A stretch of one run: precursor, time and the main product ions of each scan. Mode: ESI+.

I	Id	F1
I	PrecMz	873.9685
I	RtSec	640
# mz	Intensity
575.506	100
576.504	85
601.523	74
574.588	60
577.522	55
600.510	47
574.477	33
856.737	29
856.851	29
599.491	18
602.526	16
578.514	15
573.496	14
815.705	11
263.234	11
870.862	9
602.515	9
550.478	9
//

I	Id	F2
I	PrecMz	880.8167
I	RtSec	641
# mz	Intensity
880.814	100
580.527	24
579.524	21
606.544	15
581.531	15
605.542	11
607.545	11
578.520	9
577.514	6
604.536	3
603.530	3
575.502	2
863.784	2
582.546	2
583.552	1
576.504	1
265.253	1
608.562	1
//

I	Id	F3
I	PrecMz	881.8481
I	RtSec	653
# mz	Intensity
580.531	100
608.564	100
607.556	100
579.526	84
581.541	68
582.544	46
578.522	40
606.553	38
552.507	19
551.501	12
577.516	11
605.551	7
864.795	3
//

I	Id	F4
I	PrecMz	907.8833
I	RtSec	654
# mz	Intensity
608.563	100
607.559	98
606.549	93
605.542	66
578.521	50
634.583	43
604.538	29
577.519	26
633.581	23
59.063	11
609.575	7
579.526	7
890.818	6
610.576	6
603.535	6
580.528	5
632.569	3
//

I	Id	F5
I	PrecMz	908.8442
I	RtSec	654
# mz	Intensity
908.848	100
608.564	11
607.552	11
609.568	8
606.548	7
579.526	6
578.522	6
635.587	5
634.583	5
605.538	4
59.063	4
577.519	2
633.583	1
604.527	1
905.902	1
891.815	1
//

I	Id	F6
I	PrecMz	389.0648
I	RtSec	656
# mz	Intensity
195.036	100
116.968	26
371.055	21
389.066	7
134.979	4
152.989	2
329.005	2
//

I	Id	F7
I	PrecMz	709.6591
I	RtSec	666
# mz	Intensity
709.664	100
59.063	45
674.412	5
674.436	5
237.084	5
691.666	3
195.036	3
133.088	3
369.359	2
195.029	2
//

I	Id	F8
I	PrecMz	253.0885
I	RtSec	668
# mz	Intensity
195.036	100
116.968	65
59.063	40
253.089	14
134.980	5
114.952	3
152.989	2
88.938	2
193.003	1
236.169	1
//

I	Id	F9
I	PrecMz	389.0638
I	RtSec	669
# mz	Intensity
195.036	100
116.968	25
371.055	18
389.066	7
134.978	3
152.990	2
329.008	1
//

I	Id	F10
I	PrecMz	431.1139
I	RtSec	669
# mz	Intensity
237.084	100
195.036	59
116.968	14
431.112	9
134.978	3
//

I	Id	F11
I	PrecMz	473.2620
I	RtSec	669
# mz	Intensity
237.083	100
195.036	87
473.263	69
279.094	16
116.968	15
59.064	13
134.976	3
152.989	2
201.045	2
159.019	2
195.067	1
413.268	1
//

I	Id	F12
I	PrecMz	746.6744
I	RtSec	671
# mz	Intensity
369.352	100
746.681	38
184.072	15
384.236	8
605.549	7
195.030	5
287.274	4
259.240	2
412.269	2
368.154	2
243.204	2
237.086	2
205.192	1
121.106	1
119.085	1
//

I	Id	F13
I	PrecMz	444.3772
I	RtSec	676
# mz	Intensity
444.381	100
427.380	46
59.063	34
185.115	16
427.298	13
347.300	10
327.236	9
427.349	8
408.185	8
315.248	7
151.093	6
250.173	6
427.324	5
362.195	2
195.027	2
165.088	2
95.084	1
//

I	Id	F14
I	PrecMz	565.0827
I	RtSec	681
# mz	Intensity
371.055	100
195.035	27
329.008	12
565.082	10
310.993	5
268.948	3
353.041	2
116.969	2
//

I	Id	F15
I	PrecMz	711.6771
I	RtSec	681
# mz	Intensity
59.063	100
676.450	60
651.311	46
237.081	29
411.042	26
694.457	19
676.489	19
676.619	17
217.013	15
693.653	14
592.579	13
327.244	13
343.171	10
278.178	9
676.424	5
59.089	1
//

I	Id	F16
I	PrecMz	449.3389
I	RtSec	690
# mz	Intensity
449.344	100
59.063	61
195.038	41
388.938	18
255.172	18
254.999	17
217.011	15
368.340	10
255.062	10
197.040	8
196.041	8
414.274	8
116.964	7
432.286	7
432.301	7
431.292	7
414.306	7
389.215	7
//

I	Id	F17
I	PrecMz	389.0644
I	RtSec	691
# mz	Intensity
195.036	100
116.968	26
371.056	19
389.067	6
134.978	4
329.009	2
152.989	2
//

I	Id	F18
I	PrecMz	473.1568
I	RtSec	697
# mz	Intensity
237.083	100
195.036	98
59.063	31
116.968	21
473.158	21
279.094	17
388.205	5
134.977	4
413.341	3
388.219	2
352.951	2
412.958	2
152.989	2
134.987	2
308.966	2
385.222	2
415.060	1
413.204	1
//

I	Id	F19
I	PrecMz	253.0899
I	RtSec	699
# mz	Intensity
195.037	100
116.968	66
59.063	42
253.090	10
134.979	5
152.990	2
88.938	2
114.952	2
//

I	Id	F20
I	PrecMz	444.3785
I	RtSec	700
# mz	Intensity
59.063	100
250.176	59
427.379	39
427.307	23
347.313	22
362.193	16
384.220	13
315.251	12
298.945	12
409.348	10
384.243	10
195.038	7
109.099	7
427.399	7
297.251	6
107.084	5
228.174	5
185.119	5
//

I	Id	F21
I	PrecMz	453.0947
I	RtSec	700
# mz	Intensity
259.065	100
453.092	34
217.018	32
217.110	2
259.100	1
393.098	1
393.146	1
332.959	1
333.013	1
195.041	1
409.188	1
374.887	1
371.136	1
371.165	1
334.951	1
335.024	1
//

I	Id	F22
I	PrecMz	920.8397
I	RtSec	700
# mz	Intensity
623.575	100
920.848	88
369.350	41
647.572	17
621.617	10
647.629	8
903.832	8
835.660	5
367.331	5
577.536	4
473.430	4
535.480	4
575.503	4
621.571	3
161.131	3
535.458	3
838.678	2
517.449	2
//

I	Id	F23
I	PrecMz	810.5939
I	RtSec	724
# mz	Intensity
810.599	100
184.073	11
537.487	6
551.504	3
751.518	2
523.471	1
751.565	1
750.558	1
627.526	1
565.526	1
807.991	1
627.584	1
//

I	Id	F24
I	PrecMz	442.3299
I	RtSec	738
# mz	Intensity
425.313	100
384.235	28
175.132	14
117.091	11
360.323	11
59.051	10
382.186	8
233.172	6
384.311	6
59.062	5
195.034	5
407.238	5
357.154	5
406.203	4
425.396	3
291.219	3
381.950	3
104.993	3
//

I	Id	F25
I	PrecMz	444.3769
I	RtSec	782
# mz	Intensity
444.378	100
59.063	44
250.177	19
427.313	13
384.222	13
427.379	11
217.017	6
185.120	5
409.370	5
347.315	4
362.188	3
315.184	3
406.206	3
129.055	3
359.151	3
427.211	2
195.036	2
250.138	1
//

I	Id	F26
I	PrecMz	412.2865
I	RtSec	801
# mz	Intensity
218.021	100
217.018	93
395.265	27
232.984	15
293.003	14
352.040	9
310.977	9
195.035	7
371.162	5
250.997	5
175.134	5
87.046	4
59.052	3
100.112	3
117.093	3
203.128	3
196.040	3
311.013	2
//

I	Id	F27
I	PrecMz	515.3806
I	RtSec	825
# mz	Intensity
515.386	100
455.010	90
239.001	39
237.083	30
195.035	28
59.063	16
217.017	15
455.227	10
321.239	8
437.216	8
457.109	6
116.968	5
321.148	4
455.179	4
427.061	3
239.093	3
299.111	3
498.450	3
//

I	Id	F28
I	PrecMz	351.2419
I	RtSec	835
# mz	Intensity
334.222	100
298.201	71
316.210	58
280.189	34
223.170	32
268.998	28
186.995	18
232.984	16
187.150	16
195.039	15
293.001	14
59.064	12
263.058	11
104.993	11
205.160	11
291.098	10
291.033	9
81.074	7
//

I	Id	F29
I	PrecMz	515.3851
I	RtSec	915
# mz	Intensity
515.384	100
455.007	64
238.998	35
237.083	33
195.038	21
321.243	17
59.063	15
217.019	14
116.969	11
427.052	10
498.451	10
455.213	9
437.208	7
394.154	7
455.130	6
303.003	6
263.076	5
457.104	5
//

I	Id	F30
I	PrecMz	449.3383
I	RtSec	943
# mz	Intensity
449.343	100
59.063	58
195.036	23
254.974	11
345.000	8
197.043	7
239.001	6
255.115	6
196.038	6
232.993	5
361.032	5
255.091	4
388.944	4
116.971	4
391.069	4
217.018	3
369.297	3
329.015	3
//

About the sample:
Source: Homo sapiens
Sample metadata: clinical group: stopped therapy within 6 months due to arthralgia; method: positive mode; time: 3 months; material: serum; treatment: aromatase inhibitor therapy
Dataset: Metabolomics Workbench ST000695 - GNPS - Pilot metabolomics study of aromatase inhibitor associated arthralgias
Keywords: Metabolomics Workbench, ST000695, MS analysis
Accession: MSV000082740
